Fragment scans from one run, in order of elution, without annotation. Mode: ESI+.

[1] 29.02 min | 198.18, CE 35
(80.97 312) / (82.98 596)
(84.08 463) / (90.77 320)
(94.77 999) / (96.12 188)
(97.00 568) / (99.91 192)
(110.87 171) / (113.98 305)
(121.04 207) / (124.03 833)
(139.30 244)

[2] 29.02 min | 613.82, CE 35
(179.45 769) / (210.67 691)
(569.74 999)

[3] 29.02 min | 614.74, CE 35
(378.09 377) / (517.98 555)
(578.11 999)

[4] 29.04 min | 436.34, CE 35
(391.01 999)

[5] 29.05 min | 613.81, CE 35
(449.80 848) / (558.11 999)

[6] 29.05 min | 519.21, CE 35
(312.42 999)

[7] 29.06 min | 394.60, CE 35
(209.03 706) / (257.24 317)
(350.92 276) / (376.29 378)
(377.14 999)

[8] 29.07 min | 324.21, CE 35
(268.19 999)

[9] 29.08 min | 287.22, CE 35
(258.98 568) / (269.22 999)
(280.48 640)

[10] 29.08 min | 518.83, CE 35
(176.46 608) / (500.59 999)

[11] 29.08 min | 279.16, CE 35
(117.10 125) / (148.98 189)
(150.84 63) / (167.01 369)
(178.94 106) / (205.04 999)
(223.18 120) / (236.22 40)
(249.01 71) / (260.79 112)

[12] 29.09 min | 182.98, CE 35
(141.98 999) / (159.54 52)

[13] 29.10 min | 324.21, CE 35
(212.19 43) / (268.22 999)

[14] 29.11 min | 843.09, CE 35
(800.60 486) / (825.21 409)
(830.18 94) / (835.15 999)

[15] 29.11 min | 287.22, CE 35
(198.77 331) / (217.99 382)
(225.12 432) / (246.22 469)
(263.81 999)

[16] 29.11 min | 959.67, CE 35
(397.57 167) / (863.47 999)

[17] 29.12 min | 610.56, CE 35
(207.85 999) / (291.16 884)
(313.04 186) / (499.09 126)

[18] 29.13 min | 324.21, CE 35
(268.17 999)

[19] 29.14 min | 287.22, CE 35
(269.33 999)

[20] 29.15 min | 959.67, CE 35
(709.29 999)

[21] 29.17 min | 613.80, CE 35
(564.19 960) / (573.25 999)

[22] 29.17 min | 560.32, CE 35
(230.84 999) / (245.47 784)
(327.69 523) / (519.93 668)
(525.06 921) / (536.48 401)
(543.18 896)

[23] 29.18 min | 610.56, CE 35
(283.15 999) / (482.70 432)
(566.25 484) / (568.88 361)

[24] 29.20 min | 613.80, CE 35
(366.44 999) / (566.82 317)

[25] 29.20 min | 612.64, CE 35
(393.83 796) / (500.37 480)
(533.02 257) / (568.88 999)
(576.78 256) / (583.92 341)

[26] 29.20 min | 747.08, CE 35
(273.60 524) / (728.67 999)

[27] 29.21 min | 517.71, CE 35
(499.81 999)

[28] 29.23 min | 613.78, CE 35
(195.70 999) / (509.65 142)
(585.48 156) / (596.16 453)
(597.19 917)

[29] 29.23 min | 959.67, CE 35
(380.17 999) / (547.90 741)

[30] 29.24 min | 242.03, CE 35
(135.00 628) / (200.63 999)
(210.01 317) / (218.91 572)

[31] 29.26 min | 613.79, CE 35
(611.22 999)

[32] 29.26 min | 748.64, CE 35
(229.15 827) / (372.29 476)
(736.51 999)

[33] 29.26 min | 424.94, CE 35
(337.45 624) / (383.72 335)
(406.89 305) / (423.10 999)
(424.67 275)

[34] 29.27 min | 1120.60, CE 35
(499.02 999) / (969.77 709)

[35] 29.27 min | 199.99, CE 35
(126.13 74) / (158.88 999)

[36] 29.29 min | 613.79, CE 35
(384.83 739) / (551.95 999)

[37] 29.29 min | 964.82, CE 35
(946.73 999)

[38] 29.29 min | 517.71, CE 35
(152.06 999) / (171.53 218)
(275.11 167) / (474.50 444)

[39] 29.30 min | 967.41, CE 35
(879.25 999) / (949.91 216)

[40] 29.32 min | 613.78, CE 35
(572.11 735) / (586.32 999)

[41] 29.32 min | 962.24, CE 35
(835.78 999) / (894.80 705)

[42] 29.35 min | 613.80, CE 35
(254.12 999)

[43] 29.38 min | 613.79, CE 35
(529.99 678) / (551.41 999)
(567.60 565)

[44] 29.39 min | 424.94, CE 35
(352.34 242) / (367.79 740)
(379.02 284) / (380.73 513)
(406.37 999)

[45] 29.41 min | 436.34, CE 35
(376.65 134) / (391.03 999)

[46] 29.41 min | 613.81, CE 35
(291.88 999)

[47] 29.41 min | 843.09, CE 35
(620.82 999)

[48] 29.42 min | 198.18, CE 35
(68.66 247) / (70.79 56)
(82.93 600) / (84.96 111)
(87.98 106) / (93.01 106)
(94.92 390) / (95.93 61)
(96.78 131) / (99.81 167)
(106.97 759) / (110.94 999)
(120.91 198) / (124.97 267)
(128.44 111) / (139.13 61)
(156.94 252) / (174.95 51)

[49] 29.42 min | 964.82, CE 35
(394.36 451) / (506.78 478)
(936.88 999)

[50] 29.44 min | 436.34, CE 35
(390.93 999)

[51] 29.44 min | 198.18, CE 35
(68.97 627) / (78.94 273)
(82.95 868) / (92.81 637)
(95.12 278) / (96.56 171)
(100.00 396) / (101.87 260)
(107.01 999) / (110.25 249)
(110.98 202) / (113.28 178)
(114.03 300) / (121.12 332)
(125.15 331) / (156.08 320)
(156.92 580) / (163.14 218)

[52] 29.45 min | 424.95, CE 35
(155.58 999)

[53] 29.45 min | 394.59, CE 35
(362.64 999)

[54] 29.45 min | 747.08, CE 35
(585.70 189) / (711.47 415)
(728.64 999) / (743.40 227)

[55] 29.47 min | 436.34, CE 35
(391.10 999) / (395.30 44)

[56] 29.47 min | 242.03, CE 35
(200.85 999) / (201.99 75)
(204.17 146) / (212.28 49)
(218.94 59)

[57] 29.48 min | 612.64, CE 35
(221.10 549) / (295.57 999)

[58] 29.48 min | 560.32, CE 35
(480.40 946) / (533.57 999)
(543.09 458) / (551.66 547)

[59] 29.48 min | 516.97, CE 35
(443.47 999)

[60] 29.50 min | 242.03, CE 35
(200.80 999) / (210.03 60)
(223.79 102)

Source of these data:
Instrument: LTQ-FT (Thermo Fisher Scientific)
This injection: blank injection
Data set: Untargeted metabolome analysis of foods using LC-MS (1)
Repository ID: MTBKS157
